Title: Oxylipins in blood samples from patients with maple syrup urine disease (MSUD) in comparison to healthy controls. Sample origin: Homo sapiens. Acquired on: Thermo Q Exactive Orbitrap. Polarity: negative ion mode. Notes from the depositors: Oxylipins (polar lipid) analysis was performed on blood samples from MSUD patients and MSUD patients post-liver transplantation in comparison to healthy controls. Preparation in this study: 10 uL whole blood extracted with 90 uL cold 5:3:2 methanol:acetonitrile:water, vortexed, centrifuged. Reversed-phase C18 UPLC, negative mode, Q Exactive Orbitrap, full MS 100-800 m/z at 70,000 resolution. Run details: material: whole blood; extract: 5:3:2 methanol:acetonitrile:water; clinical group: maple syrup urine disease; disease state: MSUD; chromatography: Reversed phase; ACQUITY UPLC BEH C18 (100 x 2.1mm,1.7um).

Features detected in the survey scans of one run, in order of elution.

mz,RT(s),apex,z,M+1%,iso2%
271.228,310,4.5e5,1,19,-
622.335,310,2.5e5,1,33,-
706.431,310,1.6e5,1,44,-
459.252,310,1.3e5,1,23,-
650.404,310,1.3e5,1,39,-
483.273,310,9.3e4,-,-,-
534.320,310,2.4e5,1,29,-
466.294,310,1.9e5,1,27,-
636.352,310,1.8e5,1,29,-
550.352,310,1.4e5,1,33,-
512.336,310,1.2e5,1,27,-
552.332,310,8.6e4,1,35,-
407.187,310,8.4e4,-,-,-
544.318,310,7.5e4,-,-,-
618.342,310,2.4e5,1,33,-
480.273,310,2.3e5,1,23,-
648.389,310,1.7e5,1,34,-
523.268,310,1.2e5,1,26,-
713.323,310,8.0e4,1,41,-
664.347,310,7.7e4,-,-,-
494.325,310,6.3e4,-,-,-
355.286,310,6.0e4,-,-,-
672.352,310,5.6e4,1,42,-
504.310,311,3.1e5,1,27,-
616.362,311,2.1e5,1,35,-
634.337,311,1.1e5,1,32,-
605.366,311,9.4e4,-,-,-
546.320,311,5.7e4,-,-,-
762.418,312,1.4e5,1,43,-
712.442,312,1.1e5,1,36,-
578.311,312,8.9e4,1,39,-
684.403,312,6.8e4,1,33,82
342.265,312,6.8e4,-,-,-
307.195,312,3.5e5,1,15,-
494.289,312,9.3e4,-,-,-
437.327,312,7.6e4,1,30,-
572.259,312,8.7e4,-,-,-
504.271,313,5.3e5,1,23,-
604.362,313,2.7e5,-,-,-
740.436,313,1.8e5,1,37,29
662.331,313,1.3e5,1,32,-
754.488,313,1.3e5,1,42,-
492.345,313,6.9e4,-,-,-
602.311,313,5.8e4,-,-,-
429.301,313,9.6e4,1,33,-
582.321,313,6.1e4,-,-,-
542.338,313,5.6e4,-,-,-
489.359,313,5.4e4,-,-,-
381.232,314,3.7e5,1,18,-
388.253,314,7.0e4,-,-,-
620.357,314,3.4e5,1,34,-
628.362,314,2.4e5,1,33,-
526.251,314,1.5e5,2,54,-
722.426,314,1.4e5,1,39,-
525.243,314,1.0e5,2,61,-
572.337,314,8.2e4,-,-,-
510.284,314,7.4e4,-,-,-
730.431,314,6.4e4,1,38,-
283.228,314,6.2e4,-,-,-
548.335,314,6.1e4,-,-,-
532.305,314,6.0e4,-,-,-
200.858,314,6.1e4,-,-,-
580.362,315,1.6e5,1,32,-
449.327,315,1.6e5,1,25,-
369.205,315,1.2e5,-,-,-
608.357,315,6.2e4,-,-,-
466.294,315,4.2e5,1,28,-
417.211,315,2.4e5,1,29,-
548.300,315,2.0e5,1,29,-
642.378,315,1.4e5,1,40,-
618.378,315,1.3e5,1,31,-
678.399,315,9.4e4,1,40,-
698.370,315,6.5e4,1,46,-
559.306,315,6.2e4,-,-,-
666.400,315,5.6e4,-,-,-
692.415,316,2.8e5,1,41,-
509.289,316,2.8e5,1,27,-
556.304,316,2.2e5,1,29,-
425.258,316,1.8e5,1,22,-
469.284,316,8.0e4,-,-,-
772.405,316,6.0e4,-,-,-
710.426,316,5.8e4,-,-,-
732.446,316,2.1e5,1,39,-
720.446,316,1.4e5,1,35,-
590.347,316,8.5e4,-,-,-
493.258,316,6.2e4,-,-,-
506.289,316,3.4e5,1,25,-
530.287,317,2.6e5,1,23,-
592.326,317,1.3e5,1,29,-
297.244,317,3.0e5,1,22,-
560.336,317,1.9e5,1,31,-
477.225,317,6.6e4,-,-,-
722.461,317,5.9e4,-,-,-
507.273,318,4.6e5,1,26,-
632.394,318,1.5e5,1,36,-
654.378,318,1.3e5,1,42,-
646.373,318,1.0e5,1,31,-
752.399,318,8.0e4,1,41,-
748.404,318,6.3e4,-,-,-
606.378,318,3.7e5,1,35,9
299.259,318,1.0e5,-,-,-
520.304,318,9.2e4,1,29,-
464.315,318,5.4e5,1,24,-
562.352,318,4.8e5,1,33,5
385.260,318,1.5e5,1,29,-
345.205,318,1.0e5,-,-,-
760.441,318,9.6e4,1,49,-
606.342,318,9.2e4,1,36,-
612.367,318,6.2e4,-,-,-
564.331,318,5.8e4,-,-,-
794.410,318,5.7e4,1,51,-
558.333,319,2.0e5,1,24,-
648.352,319,2.0e5,1,33,-
477.322,319,2.0e5,1,37,-
381.338,319,1.0e5,1,22,-
776.400,319,9.2e4,1,44,-
431.317,319,9.1e4,1,29,-
750.384,319,8.9e4,1,40,-
344.281,319,5.8e4,-,-,-
636.350,319,4.2e5,1,31,-
510.283,319,1.4e5,1,30,-
508.341,319,1.4e5,1,40,-
704.338,319,7.7e4,-,-,-
738.384,320,7.3e4,-,-,-
578.383,320,6.1e4,-,-,-
650.368,320,2.5e5,1,33,-
717.519,320,2.1e5,1,45,-
754.451,320,2.1e5,1,37,-
712.368,320,1.8e5,1,35,-
740.400,320,1.3e5,1,46,-
530.325,320,1.2e5,1,28,-
602.347,320,1.1e5,1,37,-
736.369,320,9.8e4,-,-,-
778.415,320,8.3e4,-,-,-
616.363,320,6.3e4,-,-,-
736.442,320,6.2e4,-,-,-
485.268,321,1.8e5,1,26,-
744.448,321,1.8e5,1,45,-
622.373,321,1.6e5,1,33,-
391.286,321,9.0e4,1,31,-
604.326,321,7.2e4,-,-,-
586.352,321,6.7e4,-,-,-
620.357,322,1.9e5,1,34,-
600.368,322,1.2e5,1,32,-
512.336,322,1.2e5,1,29,-
618.342,322,8.0e4,-,-,-
644.394,322,7.8e4,1,43,-
724.405,323,4.8e5,1,36,-
478.294,323,3.9e5,1,28,-
450.299,323,2.3e5,1,24,-
588.367,323,1.8e5,1,29,-
549.284,323,1.5e5,1,38,-
605.280,323,1.5e5,2,56,-
790.415,323,1.4e5,1,42,-
652.383,323,1.4e5,1,34,-
533.289,323,1.2e5,1,26,-
746.461,323,1.1e5,1,38,-
598.291,323,1.0e5,2,62,-
710.353,323,8.7e4,1,38,-
752.363,323,8.3e4,1,35,-
790.525,323,7.8e4,1,43,-
180.972,323,7.3e4,-,-,-
732.374,323,6.9e4,-,-,-
718.357,323,6.8e4,-,-,-
564.368,323,5.6e4,1,39,-
594.378,323,5.4e4,-,-,-
682.358,323,1.6e5,1,48,-
758.388,323,6.5e4,1,40,-
339.215,323,5.4e4,-,-,-
664.420,324,1.0e5,1,43,-
265.217,324,5.7e4,-,-,-
535.305,324,1.9e5,1,28,-
488.315,324,1.9e5,1,26,-
597.283,324,1.5e5,2,68,-
684.410,324,9.1e4,1,34,-
680.342,325,3.0e5,1,32,-
604.362,325,2.1e5,1,30,-
772.404,325,1.5e5,1,41,-
746.389,325,1.4e5,1,47,-
590.383,325,1.3e5,1,36,-
771.394,325,1.2e5,-,-,-
764.508,325,1.2e5,1,39,-
530.325,325,7.9e4,-,-,-
676.383,325,7.8e4,1,35,-
443.317,325,6.2e4,-,-,-
760.404,325,6.0e4,-,-,-
269.212,325,3.7e5,1,17,-
335.244,325,2.4e5,1,14,-
579.330,325,1.2e5,-,-,-
580.326,325,1.1e5,1,27,-
612.367,325,1.0e5,1,34,-
630.341,325,1.0e5,1,25,-
369.301,325,9.2e4,-,-,-
295.189,325,7.3e4,-,-,-
370.296,325,6.5e4,-,-,-
728.379,325,5.9e4,1,70,-
698.323,325,5.8e4,-,-,-
668.342,325,5.7e4,-,-,-
750.566,325,8.3e4,-,-,-
612.389,326,8.1e4,1,35,28
